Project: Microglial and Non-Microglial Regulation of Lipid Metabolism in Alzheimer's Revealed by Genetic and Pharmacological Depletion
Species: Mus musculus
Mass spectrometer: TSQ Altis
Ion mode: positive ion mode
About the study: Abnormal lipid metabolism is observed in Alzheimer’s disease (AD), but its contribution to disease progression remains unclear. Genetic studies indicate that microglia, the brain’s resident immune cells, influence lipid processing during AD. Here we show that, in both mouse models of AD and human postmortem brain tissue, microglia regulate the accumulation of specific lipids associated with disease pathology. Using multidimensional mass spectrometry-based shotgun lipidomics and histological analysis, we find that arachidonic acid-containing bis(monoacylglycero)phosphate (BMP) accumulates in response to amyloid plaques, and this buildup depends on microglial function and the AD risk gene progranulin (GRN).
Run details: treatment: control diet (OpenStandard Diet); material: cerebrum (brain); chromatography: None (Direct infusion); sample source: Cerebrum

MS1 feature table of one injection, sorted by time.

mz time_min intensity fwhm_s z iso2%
521.3 0.20 2.1e5 12 - -
557.7 0.20 1.7e5 11 - -
752.5 0.22 6.6e5 18 - -
964.6 0.22 3.3e5 12 - -
929.9 0.22 2.7e5 12 1 -
970.0 0.22 2.6e5 11 - -
897.2 0.22 2.4e5 20 - -
543.4 0.22 2.4e5 23 - -
857.9 0.22 2.4e5 14 - -
967.2 0.22 2.2e5 24 - -
652.7 0.22 2.2e5 20 - -
728.8 0.22 1.8e5 9 - -
897.7 0.23 3.7e5 23 - -
645.7 0.23 3.3e5 10 - -
892.3 0.23 2.9e5 12 - -
934.6 0.23 2.4e5 15 - -
596.8 0.23 2.3e5 6 - -
918.7 0.23 2.2e5 13 - -
995.7 0.23 2.1e5 15 - -
628.2 0.23 2.0e5 12 - -
991.0 0.23 1.9e5 16 - -
540.6 0.23 1.9e5 8 - -
723.7 0.25 8.9e5 19 - -
510.0 0.25 3.0e5 15 - -
871.6 0.25 2.9e5 18 - -
863.5 0.25 2.9e5 15 - -
858.8 0.25 2.5e5 16 - -
939.2 0.25 2.4e5 9 - -
862.7 0.25 2.4e5 15 - -
688.9 0.25 2.4e5 18 - -
656.4 0.25 2.0e5 14 - -
919.1 0.25 2.0e5 12 - -
623.1 0.25 2.0e5 8 - -
777.9 0.27 5.5e5 8 - -
700.7 0.27 3.5e5 10 - -
731.8 0.27 2.9e5 15 - -
629.1 0.27 2.8e5 7 - -
999.0 0.27 2.5e5 12 - -
869.2 0.27 2.5e5 17 - -
672.7 0.27 2.5e5 9 - -
917.2 0.27 2.4e5 7 - -
903.1 0.27 2.4e5 21 - -
958.4 0.27 2.3e5 10 - -
997.7 0.27 2.2e5 11 - -
621.7 0.27 2.1e5 11 - -
947.4 0.27 2.1e5 13 - -
983.7 0.27 2.1e5 21 - -
610.9 0.27 2.0e5 19 - -
550.5 0.27 2.0e5 16 - -
523.5 0.27 1.4e5 10 - -
723.3 0.28 6.1e5 11 - -
649.1 0.28 3.9e5 10 - -
705.7 0.28 2.8e5 10 - -
865.2 0.28 2.5e5 18 - -
928.4 0.28 2.4e5 15 - -
597.9 0.28 2.3e5 11 - -
862.3 0.28 2.3e5 18 - -
868.3 0.28 2.2e5 11 - -
853.0 0.28 2.1e5 16 - -
639.6 0.28 2.0e5 12 - -
994.8 0.28 1.7e5 9 - -
539.7 0.28 1.6e5 6 - -
712.9 0.28 1.6e5 13 - -
753.2 0.30 5.7e5 11 - -
878.1 0.30 3.1e5 8 - -
976.1 0.30 2.9e5 17 - -
715.7 0.30 2.7e5 11 - -
940.2 0.30 2.5e5 15 - -
910.6 0.30 2.5e5 9 - -
956.7 0.30 2.5e5 9 - -
977.8 0.30 2.4e5 13 - -
961.8 0.30 2.3e5 8 - -
943.4 0.30 2.3e5 7 - -
982.1 0.30 2.3e5 22 - -
630.8 0.30 2.2e5 6 - -
893.7 0.30 2.2e5 13 - -
892.7 0.30 2.2e5 6 - -
877.4 0.32 3.6e5 19 - -
730.7 0.32 3.5e5 11 - -
902.6 0.32 3.0e5 15 - -
716.1 0.32 2.4e5 12 - -
880.0 0.32 2.3e5 14 - -
894.0 0.32 2.2e5 8 - -
686.7 0.32 2.2e5 5 - -
968.8 0.32 2.2e5 14 - -
934.0 0.32 2.1e5 9 - -
551.0 0.32 2.1e5 22 - -
886.9 0.32 2.1e5 5 - -
994.1 0.32 2.0e5 7 - -
937.1 0.32 1.9e5 6 - -
512.8 0.32 1.7e5 6 - -
520.4 0.32 1.6e5 9 - -
714.9 0.32 1.4e5 13 - -
747.2 0.33 5.3e5 6 - -
828.4 0.33 5.0e5 19 1 -
613.8 0.33 3.3e5 9 - -
746.2 0.33 3.3e5 12 - -
866.6 0.33 2.9e5 9 - -
889.6 0.33 2.7e5 9 - -
945.4 0.33 2.6e5 16 1 -
599.0 0.33 2.6e5 15 - -
900.0 0.33 2.5e5 12 - -
671.2 0.33 2.4e5 6 - -
948.8 0.33 2.4e5 5 - -
600.6 0.33 2.3e5 21 - -
507.8 0.33 1.9e5 5 - -
672.3 0.33 1.8e5 7 - -
872.2 0.33 1.8e5 6 - -
873.1 0.35 2.6e5 6 - -
954.4 0.35 2.3e5 3 - -
579.0 0.35 2.0e5 3 - -
583.8 0.35 1.9e5 8 - -
519.5 0.35 1.8e5 10 - -
584.7 0.35 1.8e5 6 - -
552.6 0.35 1.7e5 9 - -
977.0 0.37 2.6e5 16 - -
933.5 0.37 2.2e5 21 - -
676.8 0.37 2.2e5 10 - -
930.7 0.37 2.1e5 6 - -
655.5 0.37 2.0e5 25 - -
652.4 0.37 1.9e5 12 - -
611.7 0.37 1.7e5 24 - -
537.8 0.37 1.4e5 7 - -
595.7 0.37 1.4e5 13 - -
673.2 0.38 4.5e5 14 - -
717.5 0.38 3.1e5 13 - -
920.7 0.38 2.6e5 5 - -
860.7 0.38 2.5e5 7 - -
980.8 0.38 2.2e5 15 - -
845.1 0.38 2.2e5 4 - -
907.3 0.38 2.2e5 13 - -
858.2 0.38 2.1e5 7 - -
919.6 0.38 2.1e5 12 - -
720.0 0.38 2.0e5 15 - -
622.4 0.38 1.8e5 4 - -
927.6 0.38 1.8e5 4 - -
540.4 0.38 1.8e5 6 - -
553.5 0.38 1.7e5 8 - -
618.8 0.38 1.7e5 4 - -
625.0 0.38 1.7e5 19 - -
968.2 0.38 1.6e5 9 - -
565.0 0.38 1.4e5 13 - -
926.9 0.38 1.4e5 5 - -
779.3 0.40 5.7e5 6 - -
900.9 0.40 2.8e5 12 1 -
662.6 0.40 2.7e5 10 - -
966.4 0.40 2.5e5 22 - -
910.0 0.40 2.3e5 6 - -
603.7 0.40 2.2e5 10 - -
660.5 0.40 2.1e5 6 - -
860.0 0.40 2.1e5 7 - -
542.9 0.40 1.9e5 7 - -
559.9 0.40 1.9e5 5 - -
589.6 0.42 3.4e5 8 - -
711.1 0.42 3.0e5 10 - -
892.7 0.42 2.4e5 7 - -
532.3 0.42 2.1e5 8 - -
975.0 0.42 2.1e5 10 - -
856.3 0.42 2.1e5 15 - -
971.2 0.42 1.9e5 8 - -
657.8 0.42 1.9e5 11 - -
891.9 0.42 1.6e5 5 - -
650.0 0.42 1.5e5 5 - -
593.7 0.42 1.5e5 11 - -
886.2 0.42 1.3e5 14 - -
765.6 0.43 1.3e6 5 - -
764.6 0.43 9.6e5 5 - -
754.5 0.43 8.8e5 7 1 -
815.6 0.43 7.0e5 8 - -
756.6 0.43 6.9e5 7 1 -
758.5 0.43 6.0e5 6 1 -
701.5 0.43 3.6e5 7 - -
517.3 0.43 3.1e5 5 - -
824.5 0.43 2.8e5 12 - -
883.8 0.43 2.7e5 5 1 -
826.7 0.43 2.7e5 8 - -
954.7 0.43 2.5e5 9 - -
956.4 0.43 2.5e5 7 1 -
718.2 0.43 2.4e5 13 - -
969.2 0.43 2.3e5 8 - -
942.4 0.43 2.1e5 4 1 -
508.8 0.43 2.1e5 4 - -
952.0 0.43 2.0e5 7 - -
887.5 0.43 2.0e5 6 - -
876.8 0.43 2.0e5 4 - -
632.5 0.43 2.0e5 13 - -
647.0 0.43 2.0e5 6 - -
953.9 0.43 1.9e5 7 - -
825.9 0.43 1.9e5 5 - -
888.4 0.43 1.9e5 6 - -
640.4 0.43 1.9e5 5 - -
947.0 0.43 1.8e5 14 - -
643.0 0.43 1.7e5 7 - -
581.3 0.43 1.5e5 11 - -
646.1 0.43 1.4e5 5 - -
586.2 0.43 1.4e5 16 - -
694.5 0.45 1.5e6 4 1 23
818.6 0.45 7.5e5 9 1 -
692.5 0.45 5.9e5 3 1 -
820.6 0.45 5.8e5 8 1 -
